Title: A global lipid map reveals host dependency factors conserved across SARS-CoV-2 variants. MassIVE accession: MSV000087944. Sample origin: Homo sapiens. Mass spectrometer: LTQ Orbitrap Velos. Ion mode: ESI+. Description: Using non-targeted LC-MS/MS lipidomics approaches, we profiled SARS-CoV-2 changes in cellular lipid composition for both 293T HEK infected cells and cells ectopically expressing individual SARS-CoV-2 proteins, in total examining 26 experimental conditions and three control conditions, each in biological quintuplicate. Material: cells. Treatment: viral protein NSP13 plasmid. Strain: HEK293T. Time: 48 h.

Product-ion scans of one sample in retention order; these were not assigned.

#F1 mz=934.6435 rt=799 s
527.3677 20
637.2828 16
639.7330 12
693.2051 54
731.5162 45
748.2857 13
749.2740 100
787.5477 17
805.3864 17
843.7509 21
861.4627 11
899.0491 12
899.7388 22
902.5256 14

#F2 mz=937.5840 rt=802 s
443.4597 4
629.4668 9
631.4887 5
637.5342 19
659.5001 100
661.4973 72
791.6027 7
792.6157 41
875.0218 4
894.6761 3
895.6868 4

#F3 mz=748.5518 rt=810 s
184.0612 77
476.2570 28
494.3004 50
504.4333 42
521.7039 5
522.3488 100
690.4150 3
730.5042 27

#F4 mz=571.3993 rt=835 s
203.0394 24
255.2607 20
273.3139 34
341.3513 29
385.1648 24
397.2639 23
436.7314 20
489.0958 40
497.5024 18
511.5486 29
513.1573 37
553.5661 71
554.4771 100
563.2722 37

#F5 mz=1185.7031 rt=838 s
820.6257 36
854.8081 38
865.5292 67
1014.7770 37
1067.5673 52
1100.4716 71
1104.9648 36
1112.8807 46
1122.0000 100
1123.6782 39
1125.5139 94
1154.0787 39
1154.9508 34
1167.8522 97

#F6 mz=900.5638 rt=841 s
524.4441 10
575.1172 10
730.4661 12
776.1957 8
784.3008 6
786.7158 8
813.3567 22
815.4668 16
826.5740 9
840.6172 100
841.8027 9
842.5877 42
870.5466 9
883.6347 37

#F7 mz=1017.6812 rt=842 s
677.5047 56
698.4749 41
703.7112 62
735.2442 100
821.2596 40
865.5177 76
901.5331 64
907.5765 57
932.3145 48
935.7068 99
956.8157 39
958.0781 41
959.4836 42
960.6943 58

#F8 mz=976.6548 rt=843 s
457.1753 28
513.2592 12
563.2363 8
569.2979 20
621.3691 11
622.5699 34
623.2496 100
677.9922 18
679.1077 52
680.1085 6
733.7062 6
734.5014 7
735.3499 17
790.9553 5

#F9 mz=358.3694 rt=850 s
128.0963 3
242.1204 4
246.1352 4
265.3227 2
266.3080 13
270.0213 2
283.0615 4
283.9407 2
296.3602 5
314.3801 6
322.2714 2
340.4143 100

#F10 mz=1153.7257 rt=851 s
583.5539 63
751.4304 51
791.4760 67
837.3312 55
865.5349 48
873.5181 55
967.1138 49
968.5051 61
979.5440 46
1066.6949 54
1071.5546 87
1093.8870 65
1117.6266 100
1136.9767 57

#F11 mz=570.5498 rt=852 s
123.0987 7
135.1026 15
137.1099 4
149.0938 5
151.1768 6
158.1564 7
172.1888 5
225.1361 42
254.2683 23
272.2829 100
328.3879 12
371.3804 5
496.5379 22
553.4535 12

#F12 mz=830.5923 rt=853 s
208.1299 18
570.6766 40
571.6755 33
623.6475 20
645.5774 100
646.5698 15
689.6472 13
735.3781 18
743.5759 46
748.4666 11
749.3623 12
771.5874 25
812.6043 17
813.8740 18

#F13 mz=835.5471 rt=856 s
95.0857 3
120.9666 12
168.0275 29
225.2224 2
266.0049 100
272.2987 3
570.5503 28
592.5326 6

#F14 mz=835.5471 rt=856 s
265.9852 100
569.8740 3
570.6065 55
592.5676 5
690.5893 20
737.7273 9

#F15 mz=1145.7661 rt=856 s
525.5191 33
792.2365 30
824.6872 38
844.7766 51
857.6400 50
865.6890 33
879.6921 31
907.5259 34
1000.5830 26
1008.1484 32
1013.6089 30
1027.6484 35
1060.7031 45
1085.4502 100

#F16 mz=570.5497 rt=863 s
121.0520 6
123.0542 6
135.0488 12
137.0464 6
149.1069 6
163.1044 4
207.0812 4
225.1188 41
254.2567 21
272.2622 100
328.2767 14
496.5149 11
514.5855 4
570.5415 9

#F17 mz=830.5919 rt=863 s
570.5533 100
571.6539 57
623.5331 30
645.5761 87
646.6179 24
720.5465 25
730.4990 25
743.4162 34
770.8448 46
771.6368 84
772.7266 87
812.7277 57
813.3369 34
813.9711 27

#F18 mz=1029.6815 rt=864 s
529.6465 28
695.4591 33
751.4688 59
759.3609 30
876.3064 33
900.6807 29
938.7258 37
947.6237 95
961.5081 100
969.6355 86
971.4662 46
999.5236 27
1007.1833 41
1011.9009 31

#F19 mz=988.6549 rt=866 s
469.1857 39
525.2723 20
563.2648 6
581.3314 28
632.9575 5
633.5799 11
634.6416 43
635.2789 100
637.4825 4
675.2965 5
690.3712 27
691.2260 60
745.9715 7
747.1179 28

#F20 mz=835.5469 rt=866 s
95.0860 2
120.9666 9
168.0274 22
225.2225 2
266.0049 100
272.2990 3
570.5492 28
592.5320 5

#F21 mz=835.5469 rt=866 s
265.9445 100
479.2303 3
569.5323 3
570.5541 64
592.5692 7
650.6732 3
689.6104 3
690.5359 19
736.5618 2
737.5471 14

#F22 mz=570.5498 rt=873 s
121.1435 11
123.0627 16
135.0538 40
207.1813 14
225.2561 100
254.2636 25
281.2224 11
328.3085 48
371.2902 38
488.2855 19
496.5948 16
512.4341 11
552.4611 38
553.4445 91

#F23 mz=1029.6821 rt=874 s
443.0466 75
466.4138 53
586.0836 46
699.2745 71
701.1738 54
853.6383 78
947.7850 91
955.7666 51
961.6716 69
969.6324 73
987.4016 100
991.4455 55
993.2010 42
996.3617 58

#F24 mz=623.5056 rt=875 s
91.0546 45
93.0703 35
95.0859 75
105.0704 28
107.0860 21
109.1018 37
117.0702 30
119.0856 22
131.0859 38
133.1015 23
145.1017 18
159.1174 19
239.2378 18
623.5022 100

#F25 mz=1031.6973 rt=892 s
288.8573 35
675.4862 79
853.6093 48
864.5085 42
897.6065 89
913.4036 92
946.7151 92
970.6088 51
971.6177 72
973.6339 100
985.4887 67
989.7380 44
1013.4470 37
1014.8558 40

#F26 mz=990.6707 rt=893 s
190.1450 6
205.1235 6
219.1757 35
471.2032 100
527.2640 40
563.2314 28
583.3298 66
619.2824 14
639.3896 18
675.3565 15
689.3354 6
695.4583 16
735.1041 6
977.2678 6

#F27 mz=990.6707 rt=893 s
471.2574 32
527.3122 18
563.2740 6
583.3765 26
634.9522 5
635.9150 14
637.1570 100
675.3897 5
692.6094 39
693.4388 32
695.4428 5
731.4625 6
748.7610 12
749.4441 15

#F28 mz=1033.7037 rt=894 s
492.2960 25
587.2118 32
619.0435 23
773.3621 54
774.5417 22
796.3124 27
827.6939 24
859.5646 31
861.6196 39
891.4213 21
948.5756 34
973.2681 100
975.6483 35
997.3082 33

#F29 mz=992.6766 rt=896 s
471.2130 19
472.1948 26
528.2463 17
584.4146 20
585.3482 19
637.0980 50
638.1955 100
639.2184 62
693.6207 44
694.4297 47
695.2673 44
749.7499 17
750.4894 19
751.2913 20

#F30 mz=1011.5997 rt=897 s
695.3699 4
891.7267 3
893.7302 3
929.7578 7
943.6740 4
951.5711 13
953.5618 100
955.6994 8
969.7051 5
973.6104 4
975.3164 5
988.9673 3
993.0157 5
996.5845 4
